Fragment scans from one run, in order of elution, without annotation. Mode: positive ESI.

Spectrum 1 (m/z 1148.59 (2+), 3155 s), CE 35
mz = 1116.14, 1126.52, 1131.92, 1252.65, 1274.04, 1287.02, 1290.19, 1332.26, 1360.92, 1390.31, 1411.57, 1412.53, 1421.13, 1805.25
int = 49, 52, 61, 36, 36, 29, 33, 37, 34, 29, 100, 45, 32, 33

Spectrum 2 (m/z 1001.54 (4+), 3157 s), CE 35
mz = 896.07, 970.35, 972.43, 982.05, 983.13, 984.32, 1138.86, 1152.28, 1181.76, 1195.17, 1247.62, 1273.68, 1296.94, 1957.94
int = 43, 35, 37, 49, 100, 38, 43, 73, 32, 30, 42, 32, 29, 30

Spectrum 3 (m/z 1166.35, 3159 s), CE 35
mz = 1078.61, 1134.78, 1136.92, 1138.95, 1140.28, 1141.26, 1144.41, 1146.07, 1147.82, 1148.52, 1149.46, 1150.51, 1151.50, 1153.04
int = 5, 19, 16, 100, 11, 26, 8, 16, 13, 20, 8, 37, 10, 9

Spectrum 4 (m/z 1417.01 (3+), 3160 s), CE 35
mz = 604.41, 1121.73, 1220.72, 1272.69, 1284.59, 1377.24, 1396.49, 1490.27, 1515.35, 1519.07, 1530.15, 1565.13, 1601.60, 1765.44
int = 40, 79, 50, 50, 44, 73, 67, 100, 56, 53, 38, 45, 70, 55

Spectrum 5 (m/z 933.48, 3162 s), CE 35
mz = 758.61, 819.19, 886.67, 888.22, 893.03, 906.35, 911.87, 914.59, 915.61, 916.76, 918.97
int = 59, 45, 34, 37, 53, 56, 31, 100, 94, 97, 32

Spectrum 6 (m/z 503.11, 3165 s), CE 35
mz = 221.13, 281.08, 298.65, 341.12, 389.10, 415.10, 443.20, 443.96, 457.08, 467.08, 474.42, 475.21, 484.43, 485.17
int = 13, 100, 6, 17, 6, 24, 5, 9, 6, 7, 5, 6, 21, 25

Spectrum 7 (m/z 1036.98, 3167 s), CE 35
mz = 942.44, 954.86, 970.89, 992.21, 999.65, 1000.52, 1004.70, 1012.46, 1017.98, 1018.74, 1019.54, 1020.79, 1021.90, 1023.06
int = 17, 13, 16, 26, 14, 14, 20, 100, 30, 18, 20, 24, 25, 58

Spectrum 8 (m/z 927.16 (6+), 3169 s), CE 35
mz = 758.53, 780.13, 882.31, 900.42, 903.64, 904.33, 990.25, 1008.89, 1129.52, 1138.49, 1144.08, 1157.68, 1196.85, 1201.08
int = 36, 38, 35, 41, 42, 44, 35, 37, 36, 37, 34, 48, 39, 100

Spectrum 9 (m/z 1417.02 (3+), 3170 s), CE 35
mz = 1373.14, 1380.41, 1381.18, 1389.15, 1397.95, 1398.90, 1439.95, 1465.39, 1482.79, 1493.87, 1515.82, 1517.12, 1564.67, 1918.05
int = 64, 80, 71, 89, 94, 84, 100, 71, 67, 70, 96, 58, 74, 75

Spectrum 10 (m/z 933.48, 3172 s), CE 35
mz = 757.97, 758.94, 798.27, 883.12, 888.30, 897.15, 898.64, 900.40, 903.28, 910.69, 911.53, 914.59, 915.42, 916.57
int = 30, 27, 41, 27, 28, 45, 32, 26, 34, 70, 42, 100, 97, 42

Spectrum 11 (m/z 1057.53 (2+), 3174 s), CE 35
mz = 966.88, 1032.48, 1039.12, 1041.56, 1042.74, 1085.45, 1115.77, 1145.25, 1147.82, 1150.85, 1159.74, 1160.96, 1161.57, 1193.82
int = 100, 70, 55, 54, 46, 40, 64, 40, 36, 52, 43, 37, 46, 41

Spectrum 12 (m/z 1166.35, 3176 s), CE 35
mz = 794.16, 1127.67, 1130.16, 1134.54, 1136.66, 1138.71, 1139.40, 1140.06, 1141.24, 1145.07, 1149.01, 1150.85, 1153.08, 1153.87
int = 14, 39, 46, 63, 34, 70, 18, 19, 100, 22, 25, 71, 92, 19

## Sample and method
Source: Homo sapiens
Instrument: Thermo LTQ XL
Sample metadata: fraction: gel slice B; material: sweat; treatment: exercise on treadmill; method: gel loaded with 2ug_Protein; chromatography: Reversed phase; Easy-Spray PepMap 50µm x 150µm, 100Å, 2µm
Dataset: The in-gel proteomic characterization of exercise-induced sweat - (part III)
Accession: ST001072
